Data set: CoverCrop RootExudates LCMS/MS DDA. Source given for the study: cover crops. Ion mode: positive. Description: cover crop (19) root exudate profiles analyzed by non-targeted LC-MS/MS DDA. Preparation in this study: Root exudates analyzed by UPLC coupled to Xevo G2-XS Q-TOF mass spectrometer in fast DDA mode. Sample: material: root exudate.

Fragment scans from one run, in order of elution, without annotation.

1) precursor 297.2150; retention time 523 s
mz_array = { 210.9987, 137.0992, 186.2245, 123.0769, 159.1277, 261.1851, 67.0631, 120.0780, 81.0753, 137.0259, 139.0262, 160.1133, 191.1469, 169.0527, 239.1130, 106.0238, 119.0863, 127.1077, 109.1048, 140.9223, 209.1053, 56.0578, 121.0974, 140.9847, 144.9559, 180.8675 };
intensity_array = { 100, 96, 89, 75, 71, 64, 51, 47, 44, 44, 42, 40, 40, 38, 38, 36, 36, 36, 35, 35, 35, 33, 33, 33, 33, 33 };

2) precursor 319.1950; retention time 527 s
mz_array = { 283.2300, 279.0943, 173.1219, 108.0515, 153.0555, 201.0484, 264.2133, 279.1601, 193.0669, 203.0098, 273.0785, 251.1412, 80.9442, 119.0838, 201.8834, 233.0321 };
intensity_array = { 100, 90, 66, 64, 56, 48, 48, 46, 40, 40, 40, 38, 36, 36, 36, 36 };

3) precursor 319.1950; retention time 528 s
mz_array = { 279.1002, 237.0753, 105.0601, 231.8607, 191.0758, 123.1205, 194.9656, 234.0696, 234.1004, 283.2233, 164.8935, 237.1185, 304.1476, 134.9401, 160.1071, 201.0490 };
intensity_array = { 100, 78, 73, 55, 51, 45, 45, 45, 43, 43, 41, 39, 39, 37, 37, 37 };

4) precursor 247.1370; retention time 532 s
mz_array = { 124.0892, 148.0944, 148.0829, 93.0696, 98.1020, 123.0824, 124.9913, 125.0900, 107.0645, 165.0191, 134.0703, 136.9723, 149.1323, 165.1163, 207.0267, 207.0385, 145.0961, 220.1222, 142.0668, 190.9915, 125.0954 };
intensity_array = { 100, 21, 15, 12, 11, 10, 9, 7, 7, 6, 6, 6, 6, 6, 6, 6, 6, 6, 6, 6, 5 };

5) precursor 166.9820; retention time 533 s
mz_array = { 84.9594, 77.0460, 85.9451, 91.0545, 105.0878, 108.0621, 95.0458, 149.1101, 67.9412 };
intensity_array = { 100, 10, 9, 7, 7, 6, 5, 5, 4 };

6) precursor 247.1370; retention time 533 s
mz_array = { 124.0871, 124.0926, 104.9588, 133.0053, 156.0840, 165.1111, 166.0439, 134.1007, 225.9323, 230.1148, 165.1234, 77.0428, 93.0714, 93.0619, 125.0904, 141.0175, 112.9951, 183.9769, 230.1857 };
intensity_array = { 100, 31, 7, 7, 7, 7, 7, 5, 5, 5, 5, 5, 5, 5, 5, 5, 4, 4, 4 };

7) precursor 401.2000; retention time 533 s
mz_array = { 283.2632, 144.9915, 343.0267, 57.0668, 196.0570, 258.1582, 266.0996, 200.1567, 214.9436, 227.9136, 327.1602, 169.0489, 258.1147, 181.0228, 240.9166, 258.0341, 311.1374, 328.0902, 151.0721, 339.1968 };
intensity_array = { 100, 13, 12, 7, 7, 7, 6, 6, 6, 6, 6, 6, 6, 6, 6, 6, 6, 6, 5, 5 };

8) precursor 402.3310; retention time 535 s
mz_array = { 283.2594, 283.2709, 284.2607, 284.2724, 170.0561, 280.0221, 223.0955, 229.1545, 261.1292, 368.2987, 225.0934, 265.0293, 281.1445, 272.1372, 217.0288, 238.8681, 74.0587, 111.0807, 121.0816, 172.8792, 216.0379, 246.9342 };
intensity_array = { 100, 91, 25, 25, 11, 7, 6, 5, 5, 5, 5, 5, 5, 5, 5, 5, 4, 4, 4, 4, 4, 4 };

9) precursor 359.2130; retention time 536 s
mz_array = { 96.0487, 253.2027, 269.1032, 249.8708, 259.0556, 295.1634, 301.1844, 119.0830, 162.9432, 342.2092, 182.8727, 221.1743, 107.0471, 232.1127, 236.8622, 258.9250 };
intensity_array = { 100, 88, 62, 57, 55, 52, 52, 50, 50, 50, 48, 48, 43, 43, 43, 43 };

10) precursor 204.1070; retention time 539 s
mz_array = { 188.1095, 189.1156, 174.0937, 175.0986, 188.1429, 107.0881, 122.9692, 119.0820 };
intensity_array = { 100, 99, 15, 7, 6, 5, 5, 5 };

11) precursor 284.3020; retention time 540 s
mz_array = { 243.1335, 111.1151, 128.0775, 171.1215, 183.9211, 112.9730, 250.0110, 244.1379, 83.0485, 108.9931, 238.1608, 60.0800, 243.1678, 245.1371, 96.0583, 244.1301 };
intensity_array = { 100, 59, 48, 46, 46, 37, 37, 36, 35, 35, 34, 28, 28, 28, 27, 25 };

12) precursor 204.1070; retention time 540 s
mz_array = { 189.1124, 188.1053, 174.0986, 174.0857, 175.0965, 121.1101, 190.1121, 108.0755, 107.0772, 161.0848, 190.1200, 160.1101 };
intensity_array = { 100, 74, 14, 14, 8, 7, 7, 6, 5, 5, 5, 5 };

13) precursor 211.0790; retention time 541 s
mz_array = { 98.9849, 98.9900, 80.9741, 88.9538, 91.0576, 102.9536, 197.0978, 152.0397, 102.9612, 128.9564, 134.0610 };
intensity_array = { 100, 32, 16, 6, 5, 5, 5, 4, 4, 4, 4 };

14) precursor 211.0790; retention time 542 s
mz_array = { 98.9839, 80.9742, 98.9928, 98.9753, 88.9610, 193.0800, 87.9570, 88.9512, 201.0457, 165.1046, 119.0688, 83.0106, 86.9637, 88.9092, 149.1064, 153.0626 };
intensity_array = { 100, 52, 34, 13, 12, 9, 7, 7, 6, 5, 5, 4, 4, 4, 4, 4 };

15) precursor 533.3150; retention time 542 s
mz_array = { 98.9848, 155.0466, 211.1111, 267.1763 };
intensity_array = { 100, 51, 28, 20 };

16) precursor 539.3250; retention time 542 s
mz_array = { 273.1778, 273.1894, 274.1840, 217.1198, 104.9975 };
intensity_array = { 100, 60, 21, 19, 4 };

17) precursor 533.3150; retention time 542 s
mz_array = { 98.9846, 155.0481, 211.1088, 267.1724 };
intensity_array = { 100, 51, 44, 23 };

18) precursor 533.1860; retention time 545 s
mz_array = { 203.0139, 356.1505, 369.0998, 313.0520, 413.0794, 452.9793, 444.8546, 372.9041, 389.9547, 403.1535, 429.7678, 225.1184, 264.9778, 361.0854, 83.0854, 161.0163, 307.0865, 410.9642, 474.2528 };
intensity_array = { 100, 90, 74, 62, 62, 62, 60, 57, 57, 57, 57, 50, 48, 48, 45, 43, 43, 43, 43 };

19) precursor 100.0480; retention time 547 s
mz_array = { 58.0301, 69.0322, 98.0615, 98.0704, 58.0256, 71.0541, 73.0988 };
intensity_array = { 100, 91, 80, 62, 32, 20, 18 };

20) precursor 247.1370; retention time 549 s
mz_array = { 124.0878, 114.0790, 175.1336, 205.1177, 103.9735, 149.0854, 116.9276, 83.0502, 107.0912, 124.9965, 135.1180, 111.0106, 165.1207, 191.0091, 160.0338, 165.0435, 165.1439, 229.0931, 146.0975 };
intensity_array = { 100, 16, 11, 10, 9, 9, 9, 8, 7, 7, 7, 7, 7, 7, 6, 6, 6, 6, 5 };

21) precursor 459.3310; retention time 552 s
mz_array = { 459.3327, 247.1061, 373.1897, 441.2658, 56.9687, 133.0811, 396.1496, 207.1223, 419.0546, 289.1800, 371.1598, 434.2080, 265.0878, 362.9030, 123.0760, 145.1018, 166.0834, 174.9726, 220.1717, 267.1339, 308.0911, 339.2821, 442.2816 };
intensity_array = { 100, 37, 36, 36, 30, 27, 27, 25, 24, 23, 23, 22, 21, 18, 17, 17, 17, 17, 17, 17, 17, 17, 17 };

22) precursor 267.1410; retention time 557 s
mz_array = { 98.9844, 98.9895, 195.1497, 80.0284, 83.0891, 95.0570, 99.9994, 151.0482, 209.0164, 163.0831, 226.1619, 138.9797 };
intensity_array = { 100, 45, 10, 10, 8, 7, 7, 6, 6, 5, 5, 4 };

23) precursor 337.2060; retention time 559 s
mz_array = { 207.1004, 249.1832, 193.1044, 319.2224, 207.0932, 291.1905, 136.0528, 263.1717, 221.1580, 277.1836, 165.0877, 249.1620, 291.1983, 221.1222, 193.0903, 122.0314, 208.1150, 125.0185, 292.1908, 235.1685, 166.1004, 214.8248, 249.1466, 250.1532, 292.2115, 209.1193, 150.0641, 149.0604 };
intensity_array = { 100, 37, 31, 30, 30, 29, 23, 22, 21, 21, 20, 20, 15, 14, 13, 13, 13, 12, 11, 11, 11, 11, 9, 9, 9, 9, 9, 8 };

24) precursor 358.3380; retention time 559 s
mz_array = { 340.3585, 106.0968, 88.0790, 102.0903, 341.3671, 314.3380, 341.3504, 106.0862, 319.2457, 255.8777, 142.0276, 215.8472, 121.0667, 326.9646 };
intensity_array = { 100, 23, 21, 14, 10, 10, 10, 8, 8, 7, 5, 5, 4, 4 };

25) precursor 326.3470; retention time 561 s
mz_array = { 137.0622, 186.2251, 215.0259, 180.8760, 132.0842, 187.2313, 205.0576, 118.0683, 321.2059, 204.8862, 57.0713, 121.0289, 95.0510, 240.0926, 202.8040, 193.0814, 71.0866, 139.9659, 185.8753, 308.1629, 151.0667, 211.0458, 180.8653, 85.1011, 125.0235, 142.1057, 170.0034, 263.1672 };
intensity_array = { 100, 85, 63, 61, 57, 54, 51, 50, 42, 37, 36, 35, 33, 33, 32, 31, 29, 29, 29, 29, 28, 28, 26, 25, 25, 25, 25, 25 };

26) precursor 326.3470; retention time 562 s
mz_array = { 186.2160, 183.0687, 285.1158, 204.9857, 295.1876, 159.0423, 211.0239, 218.1422, 110.0341, 229.1045, 110.9928, 184.2017, 164.0768, 187.1116, 286.1165, 181.0167, 186.2344, 285.0499, 122.0657, 136.0864, 228.0430, 243.1698, 245.0942 };
intensity_array = { 100, 75, 72, 54, 41, 39, 39, 32, 30, 30, 29, 26, 25, 25, 25, 24, 24, 24, 22, 22, 22, 22, 22 };

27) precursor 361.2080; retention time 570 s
mz_array = { 321.2398, 200.0038, 319.2299, 239.1358, 279.1303, 317.1444, 335.1376, 163.0796, 199.1087, 93.0699, 124.0320, 250.1130, 256.1153, 260.0770, 249.1056, 321.0862, 321.1797, 321.2035, 133.0641, 185.0958 };
intensity_array = { 100, 62, 50, 46, 45, 33, 29, 27, 27, 25, 24, 23, 23, 23, 22, 22, 22, 22, 20, 20 };

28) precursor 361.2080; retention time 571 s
mz_array = { 249.1105, 321.2379, 250.1262, 251.2428, 97.0915, 156.0848, 127.0376, 233.2196, 243.8459, 251.2339, 263.0949, 321.2561, 194.0201, 280.8235, 305.0970, 129.0992, 263.1492, 287.1490, 298.1903, 321.1987 };
intensity_array = { 100, 59, 36, 36, 30, 30, 29, 22, 22, 20, 20, 20, 18, 18, 18, 17, 17, 17, 17, 17 };

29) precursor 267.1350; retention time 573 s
mz_array = { 98.9843, 98.9931, 80.9733, 176.0518, 153.9299, 237.1075, 98.1043, 181.0532, 95.0949, 136.0363, 140.0022, 160.9883, 208.0311, 210.1306, 222.1035, 123.0816, 136.0620, 113.9397, 85.1010, 114.0067, 155.0865 };
intensity_array = { 100, 27, 19, 14, 9, 8, 7, 7, 7, 6, 6, 6, 6, 6, 6, 5, 5, 5, 5, 5, 5 };

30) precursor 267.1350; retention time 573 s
mz_array = { 98.9847, 123.1250, 125.9907, 80.9781, 185.9913, 101.9464, 182.2061, 79.0495, 226.0267, 137.9611, 143.0437, 80.9699, 67.0536, 135.0865, 140.0021, 153.0231, 249.1675 };
intensity_array = { 100, 12, 12, 10, 7, 6, 6, 5, 5, 5, 5, 4, 4, 4, 4, 4, 4 };

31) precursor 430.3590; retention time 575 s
mz_array = { 311.2950, 312.2970, 312.3081, 269.2394 };
intensity_array = { 100, 15, 14, 9 };

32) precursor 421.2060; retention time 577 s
mz_array = { 146.9803, 321.1425, 291.1270, 265.1677, 361.1635, 381.2065, 172.9467, 201.1658, 203.0492, 217.1851, 393.2326, 180.0347, 308.8482, 321.2045, 322.1508, 303.1940, 309.7058, 294.9354, 162.1050, 222.0928, 62.0486, 167.0400, 322.1686, 247.1075, 257.1285, 251.1290, 363.0806 };
intensity_array = { 100, 88, 18, 17, 16, 16, 15, 14, 14, 14, 14, 12, 12, 12, 12, 11, 10, 10, 9, 9, 8, 8, 8, 8, 8, 7, 7 };

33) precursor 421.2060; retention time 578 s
mz_array = { 321.1461, 146.9839, 146.9743, 277.0665, 221.0604, 203.0438, 322.1490, 293.1744, 353.2114, 299.1393, 278.0471, 381.1334, 221.0486, 241.1767, 375.2290 };
intensity_array = { 100, 62, 10, 9, 9, 9, 5, 5, 5, 5, 4, 4, 4, 4, 4 };

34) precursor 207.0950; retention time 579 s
mz_array = { 84.9588, 84.9650, 148.0847, 124.0868, 83.0605, 98.9583, 147.1249, 107.0483 };
intensity_array = { 100, 48, 11, 10, 8, 7, 5, 4 };

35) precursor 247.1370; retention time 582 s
mz_array = { 124.0869, 124.1020, 107.0635, 122.1059, 148.0842, 148.0952, 157.9637, 93.0674, 97.0286, 118.0775, 165.1049, 79.0531, 119.0918, 116.9403, 139.0097 };
intensity_array = { 100, 23, 17, 17, 15, 11, 10, 9, 7, 7, 7, 7, 7, 5, 5 };

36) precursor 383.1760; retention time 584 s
mz_array = { 254.1202, 267.1128, 281.1330, 94.9866, 139.0905, 261.0408, 279.1133, 151.0056, 168.0849, 217.0811, 308.1258, 328.1512, 327.1480, 224.1087, 257.1898, 301.0880, 365.1367, 144.0037, 267.1325, 295.1585, 193.0819, 279.1556, 327.1258, 234.1261, 237.1171, 285.1013, 298.8184, 325.0175 };
intensity_array = { 100, 84, 75, 68, 57, 57, 50, 48, 45, 45, 45, 45, 44, 43, 43, 43, 43, 41, 41, 41, 39, 39, 38, 38, 38, 38, 38, 38 };

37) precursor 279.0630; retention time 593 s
mz_array = { 201.0463, 202.0529 };
intensity_array = { 100, 10 };

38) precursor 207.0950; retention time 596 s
mz_array = { 84.9577, 84.9632, 148.0896, 83.0650, 98.9624, 124.9607, 149.0377 };
intensity_array = { 100, 72, 22, 11, 8, 6, 5 };

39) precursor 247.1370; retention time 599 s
mz_array = { 124.0879, 124.0806, 107.0657, 141.0100, 79.0591, 185.0509, 206.1852, 125.0904, 149.0769, 165.1175, 110.9753, 91.0554, 107.0847, 167.0017, 93.0699, 201.0448, 179.1759, 192.1315 };
intensity_array = { 100, 29, 18, 13, 11, 8, 8, 7, 7, 6, 6, 6, 6, 6, 5, 5, 5, 5 };

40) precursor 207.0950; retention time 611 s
mz_array = { 84.9599, 148.0883, 124.0861, 148.0979, 148.0820, 124.0953, 83.0617, 124.9734, 165.1118 };
intensity_array = { 100, 12, 11, 10, 7, 7, 7, 5, 4 };

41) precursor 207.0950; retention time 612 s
mz_array = { 84.9601, 124.9641, 148.0835, 124.0876, 83.0622, 165.1198, 98.9628, 148.0975 };
intensity_array = { 100, 16, 13, 10, 9, 9, 9, 6 };

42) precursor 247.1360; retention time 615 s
mz_array = { 124.0877, 121.0956, 148.0870, 91.0631, 189.1180, 203.0814, 93.0748, 67.0570, 125.0909, 135.1222, 136.9352, 138.0888, 211.1414 };
intensity_array = { 100, 15, 10, 9, 5, 5, 5, 5, 5, 4, 4, 4, 4 };

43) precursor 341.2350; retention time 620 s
mz_array = { 301.0769, 192.1202, 161.0694, 195.0889, 220.1085, 123.0385, 262.9413, 166.1253, 147.0483, 124.1229, 193.0126, 265.1855, 135.1107, 169.1005, 295.0900, 301.0572, 323.1997, 237.0079, 259.0191, 281.1354, 302.0917, 67.0542 };
intensity_array = { 100, 76, 55, 45, 31, 30, 30, 29, 27, 26, 26, 26, 25, 25, 25, 25, 25, 24, 24, 24, 24, 23 };

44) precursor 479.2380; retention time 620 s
mz_array = { 318.1621, 367.1404, 156.0553, 317.1525, 183.0837, 157.0609, 184.0931, 320.1682, 393.2341, 266.8943, 243.2271, 206.0435, 255.1488, 203.0195, 380.8534, 267.8529, 283.1793, 228.9975, 267.0941, 439.1462, 179.1057, 200.9375, 206.0332, 403.1345, 444.8333, 205.0232, 233.0130, 251.8753 };
intensity_array = { 100, 62, 45, 30, 25, 23, 19, 18, 10, 9, 8, 7, 7, 7, 7, 6, 6, 6, 6, 6, 6, 6, 6, 6, 6, 5, 5, 5 };

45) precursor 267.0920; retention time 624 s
mz_array = { 98.9836, 81.0688, 95.0896, 95.0625, 113.9408, 253.0955, 183.1125, 149.0622, 206.1052, 95.0782, 155.0039, 223.1170, 185.8784, 186.1798, 108.9578, 124.1192, 177.0825 };
intensity_array = { 100, 25, 12, 12, 8, 8, 7, 7, 7, 7, 7, 6, 6, 6, 5, 5, 5 };

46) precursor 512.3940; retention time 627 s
mz_array = { 133.0859, 177.1160, 327.2005, 134.0883, 89.0593, 339.1058, 512.3895, 233.1176, 426.1213, 370.7191, 454.1899, 221.1316, 467.3040, 137.0938, 217.1130, 294.0883, 327.1779, 159.0834, 331.1858, 89.0525, 195.1269, 409.2126 };
intensity_array = { 100, 16, 14, 12, 10, 9, 8, 7, 7, 6, 6, 6, 5, 5, 5, 5, 5, 4, 4, 4, 4, 4 };

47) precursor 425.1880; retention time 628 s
mz_array = { 365.1924, 366.2035, 89.0634, 308.2094, 164.9361, 239.1536, 207.0540, 196.9125, 254.0699, 155.9460, 375.1933, 184.8853, 325.1627, 283.0817, 200.0299, 134.0879, 131.0664, 237.1507, 339.2052 };
intensity_array = { 100, 22, 16, 12, 11, 9, 9, 6, 6, 6, 6, 5, 5, 5, 4, 4, 4, 4, 4 };

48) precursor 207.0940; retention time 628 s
mz_array = { 84.9603, 148.0899, 98.9634, 124.0850, 83.0626, 124.9644, 149.0783 };
intensity_array = { 100, 18, 11, 8, 8, 7, 4 };

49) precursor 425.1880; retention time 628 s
mz_array = { 365.1936, 281.1321, 89.0648, 281.1470, 366.1973, 365.1681, 258.1186, 327.1360, 151.0825, 369.1513, 297.9892, 278.7196, 384.2132, 299.1236, 211.9473, 384.2011, 160.0423, 207.0738, 199.9109, 310.1569, 244.8394, 309.1284, 311.1437, 183.9236, 189.8627, 112.9907, 289.1733, 307.8640 };
intensity_array = { 100, 26, 22, 18, 16, 14, 13, 12, 12, 10, 9, 8, 8, 8, 7, 7, 7, 7, 7, 6, 5, 5, 5, 5, 5, 5, 5, 5 };

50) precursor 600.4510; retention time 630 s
mz_array = { 133.0863, 415.2586, 177.1191, 177.1118, 89.0611, 371.2492, 178.1189, 296.1328, 179.1300, 222.1375, 219.1253, 131.0770, 462.8955, 221.1285, 239.1523, 466.1279, 328.2137, 416.2573, 265.0095, 415.2059, 591.4226, 134.0849, 540.2437, 59.0489, 221.1380, 229.0491, 390.0183 };
intensity_array = { 100, 72, 32, 30, 22, 16, 11, 11, 9, 9, 8, 8, 8, 7, 7, 7, 7, 7, 6, 6, 6, 6, 6, 5, 5, 5, 5 };

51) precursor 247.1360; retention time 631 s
mz_array = { 124.0877, 200.1441, 148.0871, 187.0992, 117.9630, 124.9918, 219.0540, 167.0850, 95.0877, 129.0796, 91.0611, 87.1013, 201.0459, 166.1075, 190.1567, 218.0995, 83.0574, 121.0603, 123.1243, 149.0959 };
intensity_array = { 100, 15, 11, 9, 9, 6, 6, 6, 5, 5, 5, 5, 5, 4, 4, 4, 4, 4, 4, 4 };
